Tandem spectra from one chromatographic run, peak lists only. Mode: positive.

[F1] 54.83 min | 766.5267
184.073	100
339.288	15
625.516	21

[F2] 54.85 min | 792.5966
184.086	22
606.648	5
607.610	21
651.593	100

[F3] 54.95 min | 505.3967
123.051	7
165.168	4
193.146	5
207.181	4
223.208	3
361.349	4
363.688	4
417.398	4
431.430	6
447.464	4
449.387	12
459.548	7
477.685	4
487.467	100
488.588	10

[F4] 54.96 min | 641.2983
267.269	39
309.320	46
339.989	15
420.402	4
476.375	3
529.364	7
584.396	21
585.384	100
622.680	12
624.102	91

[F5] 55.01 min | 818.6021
184.081	100
633.682	13
677.650	11
759.615	11

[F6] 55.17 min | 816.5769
184.035	20
630.785	5
631.641	100
675.592	47
757.586	6

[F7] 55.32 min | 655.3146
203.181	4
263.331	8
281.273	86
340.044	27
341.338	9
369.298	8
371.366	9
581.661	3
599.560	8
635.605	4
636.754	16
637.767	43
638.392	100

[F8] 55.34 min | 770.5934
184.009	100
185.044	25
186.051	8
629.540	12
647.550	5
727.527	47

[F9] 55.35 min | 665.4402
205.234	3
307.368	5
309.374	10
322.165	3
371.141	11
441.486	4
552.399	3
553.438	15
591.508	3
607.657	11
608.577	26
609.427	100
629.653	5
630.624	14
638.788	3
646.854	7
647.730	41
648.606	30

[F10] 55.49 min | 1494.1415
734.668	97
735.642	83
748.666	13
749.691	11
760.725	100
761.669	91
774.684	13
775.695	15
917.717	5
918.833	5
943.723	6
944.735	6
1436.180	10

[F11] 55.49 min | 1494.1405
734.579	92
748.603	14
760.604	100
774.623	15
917.626	6
943.654	6
1435.030	5

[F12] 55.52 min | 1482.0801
716.732	13
719.745	14
720.773	26
721.730	16
734.609	52
735.743	100
736.664	57
746.664	59
747.656	82
748.697	71
749.806	17
750.722	9
760.786	10
761.695	26
762.741	21
763.835	8
766.722	10
1423.222	16

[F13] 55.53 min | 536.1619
147.065	15
149.044	46
167.055	5
221.083	14
223.063	11
239.094	4
281.050	100
299.060	66
326.965	13
341.016	16
344.975	16
355.069	3
359.027	10
415.035	49
503.105	3

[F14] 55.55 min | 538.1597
147.065	23
149.044	77
151.041	19
221.083	17
223.065	11
281.050	84
282.050	40
283.047	100
299.060	58
300.061	25
301.058	66
328.962	16
343.014	21
346.972	21
361.025	14
415.034	12
416.035	15
417.033	90

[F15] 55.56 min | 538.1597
281.055	7
282.094	4
283.057	10
505.106	40
520.515	11
521.152	100

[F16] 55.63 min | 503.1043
147.065	38
149.044	100
167.054	13
221.084	27
239.095	7
281.050	85
299.060	64
326.964	28
341.016	24
344.975	42
359.027	13
415.035	47

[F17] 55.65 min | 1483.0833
480.318	5
692.667	9
706.987	6
715.241	6
716.806	5
718.538	100
732.516	6
735.567	5
742.852	11
748.009	20
748.936	11
750.712	17
766.668	51
768.712	39
780.937	30
792.609	8
949.756	9
1117.682	8

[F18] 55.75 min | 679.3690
305.364	16
322.031	37
323.353	85
623.515	13
660.966	6
662.325	100

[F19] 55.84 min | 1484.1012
718.627	81
732.651	11
768.045	5
768.699	100
782.726	20
901.679	8
951.782	7
1427.091	7

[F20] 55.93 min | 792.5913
184.086	20
607.609	14
651.604	100
734.667	4

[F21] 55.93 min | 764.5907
124.999	8
184.072	100
185.076	45
186.077	46
187.081	10

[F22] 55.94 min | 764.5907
184.059	100
185.037	55
186.031	50
187.018	14
188.115	3
623.565	4
721.626	4

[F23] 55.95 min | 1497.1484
734.664	44
735.648	92
736.616	86
737.609	34
748.654	7
749.634	16
750.636	11
760.642	44
761.651	100
762.638	97
763.620	43
774.703	6
775.631	13
776.671	13
777.677	7
919.728	8
945.729	6
1438.121	13

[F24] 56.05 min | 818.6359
184.090	89
552.312	10
632.965	4
633.661	54
677.586	100
758.634	4
759.621	22
760.655	38

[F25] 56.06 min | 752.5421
361.280	13
362.285	25
363.289	15
364.280	54
365.290	66
366.254	34
387.282	18
388.307	26
389.316	30
390.299	71
391.272	100
392.263	62
583.584	5
609.651	3
611.572	34
734.531	59
735.639	3

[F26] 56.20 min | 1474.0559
361.427	11
390.283	17
699.605	10
706.685	65
724.716	83
730.327	11
734.678	7
744.629	9
750.509	100
768.723	59
782.569	17
830.095	14
853.697	7
871.525	14
972.896	35
1190.840	9
1238.999	7
1287.223	20

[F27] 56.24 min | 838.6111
184.081	39
185.041	12
186.143	4
653.643	100

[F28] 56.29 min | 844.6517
184.064	14
658.689	4
659.672	100
703.703	11
785.633	6
786.663	19

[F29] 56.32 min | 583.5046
201.221	4
203.196	5
267.210	4
269.249	12
277.325	4
279.310	57
285.282	7
425.412	4
471.431	8
491.514	10
509.580	5
527.423	100
528.435	4
565.605	23
566.616	3

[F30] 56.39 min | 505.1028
147.065	38
149.044	100
151.041	26
163.015	21
221.084	15
265.270	20
281.049	46
282.050	22
283.047	62
299.061	36
301.058	32
328.963	30
343.014	17
344.974	18
346.971	42
417.033	33
445.268	46
446.272	17

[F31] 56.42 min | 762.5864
184.056	100
185.041	26
186.111	11

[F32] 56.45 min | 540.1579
147.065	20
149.044	62
149.062	19
150.043	17
151.041	50
281.050	29
282.050	26
283.047	100
284.047	32
285.044	37
299.060	20
300.061	19
301.058	63
302.058	20
303.055	29
330.959	19
346.973	20
419.033	19

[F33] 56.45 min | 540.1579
283.072	7
507.155	34
523.142	100

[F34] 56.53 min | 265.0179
248.987	3
265.019	100

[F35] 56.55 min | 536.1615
147.065	17
149.044	45
167.055	6
221.083	14
223.063	10
225.042	3
239.094	5
281.050	100
299.060	67
326.965	12
341.016	15
344.975	15
359.027	11
415.035	54
503.105	3

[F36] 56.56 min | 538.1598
147.065	24
149.044	77
151.041	21
221.083	16
223.065	10
281.050	92
282.050	41
283.047	100
299.060	60
300.061	27
301.058	69
328.961	20
343.014	21
346.972	19
361.025	15
415.035	10
416.035	14
417.033	91

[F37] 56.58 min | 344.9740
100.139	13
123.160	23
135.016	14
136.955	10
149.030	18
175.199	14
183.097	8
199.112	22
201.139	13
243.248	7
247.205	11
257.272	22
267.236	22
285.302	9
311.034	17
324.104	26
327.188	100
329.407	22

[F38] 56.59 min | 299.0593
96.046	84
141.164	87
154.976	100
213.177	94
221.998	92

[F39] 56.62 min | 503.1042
110.060	3
147.065	33
149.044	100
167.055	12
221.083	29
236.199	8
239.094	7
264.267	57
265.271	10
281.050	93
299.060	66
326.964	30
341.016	28
344.975	42
359.027	17
376.319	13
377.320	3
415.035	53

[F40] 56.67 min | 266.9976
119.036	80
123.114	100
200.894	86
250.010	82

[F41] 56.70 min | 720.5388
184.073	100
185.076	11
186.077	3
280.299	4
577.517	3
578.517	4
579.523	33

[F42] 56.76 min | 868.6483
184.072	100
206.947	6
246.090	7
273.060	5
273.886	7
307.261	38
309.277	47
504.343	24
574.922	6
622.181	5
683.593	26
750.700	8

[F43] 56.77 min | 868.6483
253.293	3
305.346	3
307.246	9
309.372	8
311.311	9
369.391	26
427.403	5
504.494	11
603.681	3
683.643	100
770.849	4
808.780	9
809.620	7
810.640	65
850.840	14
851.839	39

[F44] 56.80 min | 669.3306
277.246	8
295.248	70
339.971	24
652.200	100

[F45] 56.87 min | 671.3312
278.249	4
297.314	23
340.045	6
342.162	12
654.226	100

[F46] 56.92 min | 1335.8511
525.941	42
769.534	21
770.730	52
786.746	100
794.806	22
795.985	21
798.909	25
810.777	67
811.717	34
812.790	94
884.388	23
952.800	32
968.852	31
1114.978	63
1116.540	49
1131.605	31
1132.885	40
1318.021	82

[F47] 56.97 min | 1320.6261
613.786	21
629.666	19
630.695	40
740.668	14
793.038	24
793.813	14
810.759	55
952.844	14
953.893	9
954.951	10
956.127	9
1077.308	13
1115.988	9
1116.957	50
1117.889	100
1150.789	25
1218.294	16
1302.710	14

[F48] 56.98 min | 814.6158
184.052	100
185.019	22
186.009	7
673.542	9
771.500	10

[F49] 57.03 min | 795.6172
184.054	100
185.040	7
653.648	7
654.629	18
655.606	77
737.574	11

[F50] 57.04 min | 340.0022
91.008	8
104.016	5
105.024	8
121.019	7
124.022	4
130.991	100
196.983	16
216.988	4
218.984	9
230.020	8
263.010	3
276.042	73
340.003	90

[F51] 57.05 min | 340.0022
104.137	15
109.089	6
112.883	3
121.113	6
131.024	5
163.210	7
218.976	22
247.253	4
254.280	3
262.991	18
270.275	4
276.057	100
276.821	4
304.044	5
305.336	10
312.353	5
323.344	12
325.125	5

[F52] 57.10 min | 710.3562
184.177	17
283.312	52
311.307	18
530.587	100
532.604	19
548.636	27
589.786	14
598.562	18
608.527	18
623.784	14
650.734	18
652.730	19
654.447	67
667.510	42
675.845	26
691.771	42
692.624	56
693.445	35

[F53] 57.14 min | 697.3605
283.266	72
284.278	11
305.310	18
323.296	85
340.013	18
424.404	12
452.531	23
475.420	12
566.588	13
573.514	38
580.716	14
599.630	47
641.506	49
661.719	13
662.630	15
678.881	32
679.702	69
680.383	100

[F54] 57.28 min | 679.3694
305.293	14
322.022	82
323.351	65
567.453	4
623.464	21
660.618	7
661.644	25
662.450	100

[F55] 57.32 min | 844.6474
184.072	100
281.246	75
309.277	80
659.592	10

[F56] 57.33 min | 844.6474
184.073	9
281.309	26
309.324	35
659.064	5
659.706	100
703.747	33
785.751	6
786.742	50

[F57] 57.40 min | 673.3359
295.246	9
296.274	18
341.905	11
343.107	6
344.093	4
615.569	3
638.737	3
654.692	8
656.109	100

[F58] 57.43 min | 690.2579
184.086	31
227.286	13
283.335	14
352.416	10
365.355	15
377.368	13
405.344	12
433.238	15
444.287	8
499.296	11
549.535	100
578.400	10
632.753	9
633.457	78
634.449	79
671.726	40
672.634	62
673.546	15

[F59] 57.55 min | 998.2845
281.113	13
283.248	7
309.337	9
341.032	15
355.057	40
371.033	38
429.075	64
445.114	21
502.489	6
503.162	71
651.137	7
740.536	7
815.073	8
886.666	8
961.992	17
963.205	100
979.958	24
981.166	9

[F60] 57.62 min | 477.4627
95.085	45
97.100	39
109.101	69
111.116	43
123.116	73
137.132	86
151.147	45
165.126	25
165.163	34
179.179	29
183.137	79
207.173	23
225.184	21
249.220	21
267.231	22
441.444	20
459.454	70
477.460	100

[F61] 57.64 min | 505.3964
123.145	8
127.119	4
137.144	7
167.120	4
235.265	5
263.244	5
281.258	6
295.361	5
365.361	4
421.451	4
431.492	4
445.414	8
447.447	13
459.480	7
463.423	4
477.558	5
486.578	6
487.532	100

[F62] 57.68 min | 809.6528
184.042	100
625.702	3
626.648	4
668.638	4
749.547	19
750.595	34
751.751	6
791.754	7

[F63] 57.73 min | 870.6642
95.085	5
109.101	3
124.999	9
184.072	100
307.262	23
309.277	47
311.292	4

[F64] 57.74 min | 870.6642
184.104	11
307.274	39
309.293	71
311.348	6
684.788	3
685.686	100
729.723	69
811.701	11
812.716	56
852.844	11
853.772	7

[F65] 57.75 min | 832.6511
124.999	4
146.981	13
184.072	100
246.088	3
269.246	15
309.277	16
369.207	5
627.532	4
649.511	29
773.496	5

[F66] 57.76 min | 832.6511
184.088	10
269.284	7
309.374	8
647.698	10
649.654	14
691.740	16
709.671	4
747.831	4
773.595	100
774.779	14
789.588	19
814.865	5

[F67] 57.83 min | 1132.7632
309.385	5
610.758	4
628.666	68
646.664	13
720.634	6
721.705	11
790.731	10
808.842	5
952.892	12
970.227	5
970.878	16
1114.828	100

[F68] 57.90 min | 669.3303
277.276	8
295.312	66
340.011	23
613.509	3
651.081	13
652.300	100

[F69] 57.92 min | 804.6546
95.085	5
109.100	4
124.999	3
184.072	100
185.076	23
186.077	25
187.080	4
619.563	16
656.264	3
663.523	4
745.521	3

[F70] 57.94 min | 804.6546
184.061	12
185.183	4
186.053	4
390.320	7
391.366	9
416.356	4
418.388	3
443.407	4
444.291	8
605.610	5
619.643	100
635.578	5
663.628	65
745.508	19
746.744	58
761.626	8
786.747	15
787.848	9

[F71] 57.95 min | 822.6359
184.065	100
185.059	3
639.625	11
680.675	3
681.650	27
763.607	64

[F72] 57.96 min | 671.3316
295.300	35
297.361	18
340.019	6
341.061	5
342.111	10
638.217	4
652.710	12
654.217	100
654.891	9

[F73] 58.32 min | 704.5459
184.072	75
227.199	73
255.230	22
283.262	25
311.293	81
313.272	39
314.275	64
315.278	37
339.288	53
340.291	100
341.294	65
364.259	8
365.263	16
366.265	8
390.275	7
391.278	9
392.283	6
563.538	24

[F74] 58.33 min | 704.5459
184.101	5
227.203	8
283.333	4
311.337	13
313.310	7
314.318	9
315.341	6
339.351	11
340.307	19
341.339	14
364.329	50
365.316	69
366.285	43
390.341	36
391.330	59
392.321	41
563.581	100
686.601	46

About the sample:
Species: Homo sapiens
MS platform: LTQ Orbitrap Velos
Preparation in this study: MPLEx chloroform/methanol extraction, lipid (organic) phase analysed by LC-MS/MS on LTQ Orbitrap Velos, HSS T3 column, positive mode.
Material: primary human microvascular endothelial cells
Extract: MPLEx chloroform phase (lipids)
Method: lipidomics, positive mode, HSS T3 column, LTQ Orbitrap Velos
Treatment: icMERS-CoV infection
Time: 12 h
Data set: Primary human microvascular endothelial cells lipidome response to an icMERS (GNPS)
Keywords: omics, lipidomics, MERS-CoV
